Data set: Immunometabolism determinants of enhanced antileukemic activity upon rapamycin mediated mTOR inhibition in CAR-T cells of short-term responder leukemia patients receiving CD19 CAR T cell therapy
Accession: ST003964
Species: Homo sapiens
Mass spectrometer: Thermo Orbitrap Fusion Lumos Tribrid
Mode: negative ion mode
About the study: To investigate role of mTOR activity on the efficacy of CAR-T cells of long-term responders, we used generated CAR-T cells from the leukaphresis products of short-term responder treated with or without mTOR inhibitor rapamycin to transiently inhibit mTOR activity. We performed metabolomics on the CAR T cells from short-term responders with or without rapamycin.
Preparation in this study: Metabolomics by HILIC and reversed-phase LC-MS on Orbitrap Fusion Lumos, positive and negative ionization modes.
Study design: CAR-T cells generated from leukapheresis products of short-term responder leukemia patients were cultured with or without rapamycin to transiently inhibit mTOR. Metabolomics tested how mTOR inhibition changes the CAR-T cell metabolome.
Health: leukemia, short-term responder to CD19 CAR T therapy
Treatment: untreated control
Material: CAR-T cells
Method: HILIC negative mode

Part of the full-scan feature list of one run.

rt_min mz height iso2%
1.20 499.1714 1.3e5 -
1.20 506.1724 1.2e5 -
1.20 173.1183 1.2e5 -
1.20 201.1132 1.2e5 -
1.20 187.1340 1.2e5 -
1.20 255.1239 1.2e5 -
1.20 115.0765 1.1e5 -
1.20 287.2228 1.1e5 -
1.20 227.0925 1.1e5 -
1.20 270.2074 1.1e5 -
1.20 489.3434 1.0e5 -
1.20 270.1711 9.8e4 -
1.20 462.1353 9.7e4 -
1.20 237.0169 9.7e4 -
1.20 229.1082 9.6e4 -
1.20 329.2334 9.6e4 -
1.20 771.5181 9.5e4 -
1.20 327.2178 9.4e4 -
1.20 213.1132 9.0e4 -
1.20 346.2599 8.5e4 -
1.20 245.1395 8.4e4 -
1.20 259.1186 8.3e4 -
1.20 287.1502 7.9e4 -
1.20 317.1607 7.8e4 -
1.20 339.1450 7.6e4 -
1.20 341.1605 7.4e4 -
1.20 301.2020 7.1e4 -
1.20 159.1027 7.0e4 -
1.20 473.3637 6.5e4 -
1.20 331.1763 6.4e4 -
1.20 315.1450 5.9e4 -
1.20 213.0769 5.6e4 -
1.20 248.0961 5.1e4 -
1.21 774.5432 5.8e5 -
1.21 776.5585 4.9e5 -
1.21 764.5235 3.3e5 -
1.21 778.5714 2.2e5 -
1.21 794.5725 1.6e5 -
1.21 770.5691 1.5e5 -
1.21 288.0092 1.4e5 -
1.21 234.9758 1.3e5 -
1.21 788.5253 1.2e5 -
1.21 728.5599 1.1e5 -
1.21 720.4979 9.2e4 -
1.21 762.5077 9.0e4 -
1.21 97.0408 8.0e4 -
1.21 329.1608 7.7e4 -
1.21 122.0248 6.4e4 -
1.22 700.5292 2.8e5 -
1.22 726.5436 1.6e5 -
1.23 101.9338 4.7e5 -
1.23 740.5233 1.2e5 -
1.23 698.5137 7.9e4 -
1.23 114.9203 6.2e4 -
1.23 672.4982 6.1e4 -
1.23 301.9736 5.3e4 -
1.24 790.5607 4.9e5 -
1.24 792.5752 3.7e5 -
1.24 716.5240 2.9e5 14
1.24 764.5479 1.7e5 -
1.24 738.5087 1.4e5 -
1.24 267.0905 1.2e5 -
1.24 714.5086 9.7e4 -
1.25 744.5547 4.1e5 -
1.25 348.9744 1.5e5 -
1.25 273.9785 1.1e5 -
1.25 688.4940 5.3e4 -
1.25 242.9601 5.1e4 -
1.26 154.0986 2.9e5 -
1.26 297.1467 1.1e5 -
1.26 114.9205 6.7e4 -
1.26 222.1611 5.8e4 -
1.26 257.9836 4.8e4 -
1.27 240.0361 4.8e4 -
1.27 100.9369 4.4e4 -
1.28 271.9630 1.9e5 -
1.28 121.0777 4.1e4 -
1.29 134.8947 5.3e5 -
1.29 93.0095 4.5e5 -
1.29 123.9021 2.9e5 -
1.29 98.9392 2.7e5 -
1.29 259.9993 2.1e5 -
1.29 142.9442 2.0e5 -
1.29 342.9676 1.1e5 -
1.29 217.0030 1.0e5 -
1.29 223.7983 8.4e4 -
1.29 212.9109 6.9e4 -
1.29 103.9567 5.7e4 -
1.30 131.9444 5.4e5 -
1.30 447.1345 3.1e5 -
1.30 116.9210 2.7e5 -
1.30 128.9498 2.5e5 -
1.30 102.9320 1.8e5 -
1.30 113.9263 1.2e5 -
1.30 125.9000 1.2e5 -
1.30 124.1219 5.9e4 -
1.30 123.0564 4.6e4 -
1.30 197.0932 4.5e4 -
1.31 239.0327 5.3e5 -
1.31 263.9498 3.4e5 39
1.31 763.5967 3.4e5 13
1.31 133.9236 1.4e5 -
1.31 117.9191 9.2e4 -
1.32 369.9973 7.5e4 -
1.33 147.9466 1.6e5 -
1.34 263.9399 4.1e5 -
1.34 149.9447 7.4e4 -
1.34 108.9963 6.7e4 -
1.34 248.5816 6.4e4 -
1.34 180.0416 6.2e4 -
1.34 114.9204 6.0e4 -
1.34 186.1135 4.5e4 -
1.34 268.1302 4.4e4 -
1.35 196.9944 1.8e5 -
1.35 242.0130 1.3e5 -
1.35 131.0350 7.4e4 -
1.35 687.5451 6.1e4 -
1.35 116.9305 5.3e4 -
1.36 172.9579 2.6e5 -
1.36 169.0174 1.6e5 -
1.36 112.9892 9.6e4 -
1.36 323.9612 8.4e4 -
1.36 116.9327 5.1e4 -
1.36 394.2810 4.7e4 -
1.36 252.0992 4.4e4 -
1.37 248.0801 2.1e5 -
1.37 180.9568 1.7e5 -
1.37 136.9912 1.2e5 -
1.37 225.7959 5.2e4 -
1.37 221.8005 5.1e4 -
1.37 365.2463 4.5e4 -
1.38 82.9542 2.9e5 -
1.38 114.9363 1.7e5 -
1.38 236.0962 9.7e4 -
1.38 221.0308 6.6e4 -
1.38 173.0042 6.1e4 -
1.38 232.9792 4.2e4 -
1.39 116.9336 9.4e4 -
1.39 339.3268 5.8e4 -
1.39 305.9868 5.2e4 -
1.39 139.0070 5.2e4 -
1.39 337.3113 5.1e4 -
1.39 277.1812 3.6e5 -
1.39 237.0802 1.1e5 -
1.39 255.0876 8.7e4 -
1.39 226.1449 7.4e4 -
1.39 305.2156 6.9e4 -
1.39 96.9602 5.6e4 -
1.39 96.0092 4.9e4 -
1.40 193.0540 1.7e5 -
1.40 285.2708 1.7e5 -
1.40 288.9885 1.4e5 -
1.40 299.2591 1.3e5 -
1.40 291.1998 9.4e4 -
1.40 112.9809 8.2e4 -
1.40 452.4111 6.7e4 -
1.40 297.2798 6.0e4 -
1.40 405.2680 5.4e4 -
1.40 270.2520 4.8e4 -
1.40 114.9205 4.2e4 -
1.41 206.1550 1.1e5 -
1.41 180.0337 7.6e4 -
1.41 283.2495 5.1e4 -
1.42 371.0598 1.4e5 -
1.42 160.9366 1.4e5 -
1.42 249.1166 6.7e4 -
1.42 215.0020 4.4e4 -
1.43 257.1759 7.9e4 -
1.43 249.1497 7.1e4 -
1.45 116.9236 5.9e4 -
1.45 283.2459 5.7e4 -
1.45 341.1792 5.0e4 -
1.46 132.9918 1.2e5 -
1.46 112.9816 1.1e5 -
1.46 171.0122 1.1e5 -
1.46 235.1010 1.0e5 -
1.47 265.1479 2.2e5 -
1.47 232.9247 1.7e5 -
1.47 271.2279 1.7e5 -
1.47 196.0252 8.9e4 -
1.47 120.0166 8.2e4 -
1.47 116.9333 8.0e4 -
1.47 327.1635 5.4e4 -
1.47 116.9725 5.4e4 -
1.47 88.9881 5.1e4 -
1.47 260.9967 4.4e4 -
1.48 297.2434 3.2e5 -
1.48 365.2673 1.6e5 -
1.48 653.3024 1.4e5 -
1.48 129.0306 7.8e4 -
1.48 287.9697 6.7e4 -
1.48 182.0459 5.9e4 -
1.48 193.0176 5.7e4 -
1.48 328.1681 5.0e4 -
1.48 171.1390 4.2e4 -
1.49 213.1860 5.5e4 -
1.49 133.9918 4.1e4 -
1.49 185.1547 4.1e4 -
1.50 281.2487 2.3e5 -
1.50 242.9948 1.5e5 -
1.50 340.2034 1.2e5 -
1.50 256.9611 1.1e5 -
1.50 351.2206 1.1e5 -
1.50 337.2363 1.0e5 -
1.50 116.9242 7.4e4 -
1.50 179.0714 7.4e4 -
1.50 287.1428 5.1e4 -
1.50 381.3739 4.3e4 -
1.51 269.2122 2.9e5 -
1.51 269.2486 2.4e5 -
1.51 379.2521 1.8e5 -
1.51 213.1496 1.4e5 -
1.51 241.2174 9.9e4 -
1.51 288.0094 9.6e4 -
1.51 310.2024 8.6e4 -
1.51 227.1653 7.1e4 -
1.51 119.9470 6.8e4 -
1.51 367.3581 6.4e4 -
1.51 118.9183 4.9e4 -
1.51 143.1078 4.5e4 -
1.51 80.9652 4.4e4 -
1.52 110.9759 5.7e5 -
1.52 241.9963 3.5e5 -
1.52 227.2017 2.6e5 -
1.52 241.1810 6.4e4 -
1.52 371.0659 4.7e4 -
1.53 115.0765 9.6e4 -
1.53 207.0121 7.3e4 -
1.54 116.0100 1.3e5 -
1.54 193.1598 1.0e5 -
1.55 112.9888 1.3e5 -
1.55 249.1860 8.8e4 -
1.56 135.9451 6.6e4 -
1.57 113.9890 3.3e5 -
1.57 199.1340 1.4e5 -
1.57 243.1965 7.9e4 -
1.57 367.0645 5.7e4 -
1.57 226.1085 5.6e4 -
1.57 182.9967 4.7e4 -
1.57 311.2229 4.3e4 -
1.57 197.1183 4.3e4 -
1.58 257.1395 8.2e4 -
1.58 114.9899 6.6e4 -
1.58 283.2791 4.2e4 -
1.59 185.1183 2.2e5 -
1.59 144.0455 1.8e5 -
1.59 229.1809 9.7e4 -
1.59 378.1535 6.6e4 -
1.59 375.1792 5.9e4 -
1.60 220.1469 2.6e5 -
1.60 169.0870 1.2e5 -
1.60 167.0201 1.1e5 -
1.60 270.1711 7.3e4 -
1.60 283.1917 4.9e4 -
1.61 309.1709 5.4e5 -
1.61 243.0097 4.6e5 -
1.61 157.0871 4.0e5 -
1.61 215.1652 1.3e5 -
1.61 182.0459 1.3e5 -
1.61 315.2541 1.1e5 -
1.61 207.0696 8.6e4 -
1.61 355.1878 7.1e4 -
1.61 287.9698 7.0e4 -
1.62 115.0037 5.4e5 -
1.62 273.1273 3.8e5 -
1.62 253.1446 2.5e5 -
1.62 209.1547 1.7e5 -
1.62 281.0597 6.4e4 -
1.62 158.9331 5.6e4 -
1.62 133.9918 5.3e4 -
1.62 372.1665 4.1e4 -
1.62 351.1839 4.1e4 -
1.63 201.1496 6.0e4 -
1.64 184.9919 4.8e4 -
1.64 116.0099 1.3e5 -
1.65 94.0299 4.1e4 -
1.66 225.0076 1.4e5 -
1.66 270.2076 9.4e4 -
1.66 410.1625 6.1e4 -
1.67 183.1026 1.2e5 -
1.67 159.8868 8.7e4 -
1.68 231.9436 1.2e5 -
1.68 116.9335 5.5e4 -
1.69 291.9698 1.5e5 -
1.69 396.1467 5.0e4 -
1.70 186.9058 1.5e5 -
1.70 197.0429 6.9e4 -
1.70 161.8846 5.3e4 -
1.71 119.0170 5.7e5 -
1.71 293.9433 1.2e5 -
1.71 159.9192 9.2e4 -
1.71 188.9040 7.2e4 -
1.71 213.0517 6.0e4 -
1.71 166.0622 5.5e4 -
1.71 116.0099 1.4e5 -
1.71 95.0251 1.4e5 -
1.71 244.9759 1.0e5 -
1.71 241.8990 4.6e4 -
1.71 225.9267 4.4e4 -
1.72 124.9840 2.5e5 -
1.72 162.9138 2.1e5 -
1.72 243.8994 2.0e5 -
1.72 162.9399 1.5e5 -
1.72 248.8936 8.3e4 -
1.72 245.8948 7.5e4 -
1.72 248.9583 4.4e4 -
1.72 250.8918 4.2e4 -
1.73 135.8948 8.8e4 -
1.73 163.9120 5.1e4 -
1.73 296.9178 4.6e4 -
1.73 148.9702 4.4e4 -
1.74 765.5609 5.5e4 -
1.74 222.8742 4.7e4 -
1.74 114.9205 4.6e4 -
1.74 88.0670 4.5e4 -
1.75 136.8917 2.3e5 -
1.75 165.0863 6.5e4 -
1.75 360.1303 4.6e4 -
1.78 371.0598 3.1e5 -
1.78 764.5573 1.1e5 -
1.78 243.9167 9.0e4 -
1.78 510.3291 4.3e4 -
1.79 143.9915 3.0e5 -
1.79 201.9061 2.3e5 -
1.79 112.9895 1.7e5 -
1.79 288.9761 8.7e4 -
1.80 372.9720 1.4e5 -
1.81 171.0121 2.5e5 -
1.82 211.0977 1.1e5 -
1.82 116.9322 8.5e4 -
1.82 158.9464 5.6e4 -
1.82 378.1537 4.3e4 -
1.83 345.1557 5.3e4 -
1.84 119.9470 1.2e5 -
1.84 187.1340 6.0e4 -
1.85 324.1799 5.9e4 -
1.86 237.0915 5.0e4 -
1.86 264.1586 4.9e4 -
1.87 114.9205 4.4e4 -
1.88 173.1183 4.1e5 -
1.88 185.0819 1.1e5 -
1.88 98.9491 5.6e4 -
1.88 174.9540 4.3e4 -
1.88 92.9749 4.2e4 -
1.89 215.1652 4.2e4 -
1.91 114.0197 1.3e5 -
1.91 255.1235 4.3e4 -
1.92 288.9885 1.4e5 -
1.92 116.9325 1.2e5 -
1.92 182.9979 4.2e4 -
1.92 208.9843 4.1e4 -
1.93 287.9794 2.9e5 -
1.93 243.1602 1.2e5 -
1.93 287.9697 7.3e4 -
1.93 198.1136 4.9e4 -
1.94 271.2279 1.4e5 -
1.94 241.0726 5.5e4 -
1.94 94.9950 4.8e4 -
1.94 278.1762 4.2e4 -
1.95 88.0144 6.2e4 -
1.95 135.0506 4.5e4 -
1.96 143.0714 2.6e5 -
1.96 116.9724 1.0e5 -
1.97 114.0656 1.2e5 -
1.98 135.0451 1.5e5 -
1.98 214.0793 1.1e5 -
1.99 228.1605 5.2e5 -
1.99 88.0150 6.6e4 -
2.00 361.0567 4.7e4 -
2.00 462.1360 4.5e4 -
2.01 288.0096 8.5e4 -
2.01 114.9204 4.4e4 -
2.02 245.1031 8.4e4 -
2.02 246.9842 4.9e4 -
2.03 121.0777 4.5e4 -
2.03 311.2230 4.2e4 -
2.04 229.1083 5.7e4 -
2.04 221.8005 4.7e4 -
2.05 216.8537 1.2e5 -
2.05 313.1648 8.8e4 -
2.05 369.9974 8.4e4 -
2.05 341.1963 4.4e4 -
2.05 182.9978 4.1e4 -
2.06 263.9498 3.9e5 -
2.06 333.1113 2.3e5 31
2.06 256.9611 1.2e5 -
2.06 323.9612 9.8e4 -
2.06 257.9473 9.3e4 -
2.06 158.9462 9.0e4 -
2.06 163.0612 8.0e4 -
2.06 185.9624 5.5e4 -
2.06 271.1915 5.1e4 -
2.07 116.9327 1.2e5 -
2.07 269.1395 5.3e4 -
2.09 263.0231 1.5e5 -
2.09 329.1526 7.5e4 -
2.10 264.9508 5.6e4 -
2.11 265.9469 1.4e5 -
2.12 357.1558 3.5e5 -
2.12 115.0260 7.3e4 -
